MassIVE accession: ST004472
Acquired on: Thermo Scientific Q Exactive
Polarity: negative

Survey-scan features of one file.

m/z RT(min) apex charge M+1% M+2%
421.298 2.40 2.6e5 - - -
579.248 2.40 2.3e5 - - -
291.196 2.40 2.2e5 - - -
295.110 2.40 1.8e5 - - -
377.236 2.40 6.1e5 1 21 -
589.519 2.40 4.7e5 - - -
339.253 2.40 3.9e5 - - -
381.058 2.40 3.6e5 - - -
487.342 2.40 3.6e5 - - -
553.519 2.40 2.2e5 - - -
500.137 2.40 1.3e5 - - -
511.272 2.41 4.7e5 - - -
247.170 2.41 3.0e5 - - -
130.087 2.41 2.8e5 - - -
156.963 2.41 2.4e5 - - -
209.118 2.41 2.3e5 - - -
327.959 2.41 8.3e5 - - -
191.180 2.41 5.7e5 - - -
557.456 2.41 4.5e5 - - -
239.108 2.41 3.0e5 - - -
393.240 2.41 2.5e5 - - -
151.040 2.41 2.1e5 - - -
307.074 2.41 2.1e5 - - -
582.459 2.41 2.0e5 - - -
275.045 2.41 1.9e5 - - -
512.475 2.42 9.4e5 1 23 -
578.245 2.42 7.9e5 - - -
375.220 2.42 6.0e5 - - -
256.368 2.42 5.6e5 - - -
316.632 2.42 4.0e5 - - -
271.228 2.42 2.9e5 - - -
569.278 2.42 2.6e5 - - -
457.331 2.42 2.6e5 - - -
393.267 2.42 2.4e5 - - -
453.230 2.42 2.2e5 - - -
189.165 2.42 5.8e5 - - -
249.185 2.42 3.8e5 - - -
309.170 2.42 2.8e5 - - -
271.255 2.42 2.4e5 - - -
271.145 2.42 2.3e5 - - -
143.071 2.42 2.0e5 - - -
294.984 2.42 1.9e5 - - -
294.619 2.43 9.4e5 2 34 -
284.117 2.43 5.0e5 - - -
265.217 2.43 3.2e5 - - -
256.132 2.43 2.9e5 - - -
525.487 2.43 2.3e5 - - -
366.210 2.43 2.3e5 - - -
79.957 2.43 1.7e5 - - -
305.048 2.43 1.5e5 - - -
251.201 2.44 7.7e5 - - -
275.201 2.44 6.9e5 - - -
256.103 2.44 5.5e5 - - -
255.630 2.44 4.8e5 - - -
451.150 2.44 3.9e5 - - -
301.052 2.44 3.8e5 - - -
370.154 2.44 3.6e5 - - -
485.326 2.44 3.5e5 - - -
239.201 2.44 2.9e5 - - -
327.045 2.44 2.5e5 - - -
302.617 2.44 2.4e5 - - -
446.326 2.44 1.7e5 - - -
677.349 2.44 1.7e5 - - -
329.057 2.44 1.7e5 - - -
223.098 2.44 1.4e5 - - -
279.379 2.44 9.2e5 - - -
280.138 2.44 8.4e5 1 27 -
281.396 2.44 6.0e5 - - -
545.314 2.44 4.8e5 - - -
303.398 2.44 4.0e5 - - -
301.381 2.44 2.7e5 - - -
263.201 2.44 2.6e5 - - -
268.237 2.44 2.2e5 - - -
149.024 2.44 2.1e5 - - -
681.259 2.44 1.8e5 - - -
473.257 2.44 1.7e5 - - -
302.128 2.44 1.7e5 - - -
163.040 2.44 1.7e5 - - -
510.252 2.44 1.6e5 - - -
357.149 2.45 7.3e5 1 31 -
237.185 2.45 5.6e5 - - -
300.205 2.45 4.2e5 - - -
595.272 2.45 2.8e5 - - -
251.012 2.45 2.0e5 - - -
623.303 2.45 1.8e5 - - -
366.969 2.45 1.7e5 - - -
367.284 2.45 1.6e5 - - -
558.460 2.45 1.6e5 - - -
359.180 2.45 1.5e5 - - -
201.149 2.45 1.3e5 - - -
451.378 2.45 2.5e5 - - -
374.139 2.45 2.1e5 - - -
252.204 2.45 1.7e5 - - -
276.204 2.45 1.4e5 - - -
375.256 2.45 1.3e5 - - -
341.671 2.46 7.0e5 - - -
295.134 2.46 2.7e5 - - -
367.165 2.46 2.6e5 - - -
281.611 2.46 1.8e5 - - -
367.042 2.46 1.5e5 - - -
325.238 2.46 1.3e5 - - -
483.441 2.46 1.3e5 - - -
236.105 2.46 4.7e5 - - -
258.153 2.46 3.8e5 - - -
479.409 2.46 2.0e5 - - -
501.215 2.46 1.9e5 - - -
249.150 2.46 1.7e5 - - -
220.146 2.46 1.7e5 - - -
272.169 2.46 1.4e5 - - -
452.154 2.46 1.4e5 - - -
187.134 2.46 1.2e5 - - -
291.124 2.47 6.8e5 - - -
356.173 2.47 4.5e5 - - -
258.991 2.47 2.9e5 - - -
239.165 2.47 2.6e5 - - -
211.170 2.47 1.6e5 - - -
154.014 2.47 1.6e5 - - -
286.020 2.47 1.4e5 - - -
358.172 2.47 1.3e5 - - -
238.189 2.47 1.2e5 - - -
328.664 2.47 6.6e5 - - -
299.075 2.47 4.5e5 - - -
352.158 2.47 1.8e5 - - -
405.157 2.47 1.3e5 - - -
237.150 2.47 1.2e5 - - -
221.154 2.48 8.9e5 1 15 -
83.025 2.48 8.0e5 - - -
207.139 2.48 2.7e5 - - -
359.222 2.48 1.6e5 - - -
205.123 2.48 1.5e5 - - -
180.030 2.48 1.3e5 - - -
79.957 2.48 1.2e5 - - -
243.196 2.48 1.2e5 - - -
225.186 2.48 4.7e5 - - -
399.184 2.48 1.8e5 - - -
323.621 2.48 1.7e5 - - -
552.299 2.48 1.6e5 - - -
527.268 2.48 1.4e5 - - -
221.082 2.49 9.9e5 1 14 -
401.200 2.49 7.7e5 1 25 -
149.133 2.49 6.8e5 1 13 -
342.174 2.49 1.9e5 - - -
358.104 2.49 1.7e5 - - -
271.128 2.49 1.5e5 - - -
196.994 2.49 1.5e5 - - -
313.072 2.49 1.3e5 - - -
298.648 2.49 1.3e5 - - -
484.237 2.49 1.2e5 - - -
283.987 2.49 2.9e5 - - -
355.167 2.49 1.6e5 - - -
334.161 2.50 3.6e5 2 42 -
95.025 2.50 2.6e5 - - -
255.099 2.50 3.3e5 - - -
315.196 2.51 8.8e5 1 21 -
357.101 2.51 8.8e5 - - -
327.656 2.51 2.6e5 - - -
387.238 2.52 4.8e5 1 25 -
417.195 2.52 4.6e5 1 22 -
273.091 2.52 2.5e5 - - -
276.029 2.52 2.1e5 - - -
209.097 2.52 1.4e5 - - -
173.118 2.52 1.4e5 - - -
319.227 2.53 6.6e5 - - -
240.106 2.53 5.1e5 1 21 -
327.154 2.53 7.2e5 - - -
317.212 2.53 7.1e5 1 24 -
197.154 2.53 4.4e5 - - -
255.360 2.53 3.5e5 - - -
297.109 2.53 3.2e5 - - -
293.212 2.53 2.2e5 - - -
415.179 2.53 1.8e5 - - -
347.258 2.53 1.7e5 - - -
183.139 2.53 1.4e5 - - -
343.085 2.53 1.4e5 - - -
263.013 2.53 1.3e5 - - -
298.115 2.54 4.4e5 - - -
419.190 2.54 2.0e5 2 49 -
181.123 2.54 1.9e5 - - -
335.653 2.54 1.6e5 - - -
799.008 2.54 1.4e5 - - -
321.243 2.54 1.9e5 - - -
415.143 2.54 1.8e5 - - -
230.122 2.54 1.7e5 - - -
320.231 2.54 1.6e5 - - -
326.146 2.54 1.6e5 - - -
295.446 2.54 1.4e5 - - -
314.128 2.54 1.3e5 - - -
639.298 2.55 1.5e5 - - -
295.772 2.55 1.2e5 - - -
363.165 2.55 3.8e5 2 34 -
508.303 2.55 2.3e5 1 31 -
487.342 2.55 2.1e5 - - -
415.321 2.55 1.9e5 - - -
340.161 2.55 1.8e5 - - -
528.272 2.55 1.7e5 - - -
255.368 2.55 1.6e5 - - -
283.422 2.55 1.5e5 - - -
185.154 2.56 9.1e5 1 14 -
255.197 2.56 2.9e5 - - -
257.176 2.56 2.2e5 - - -
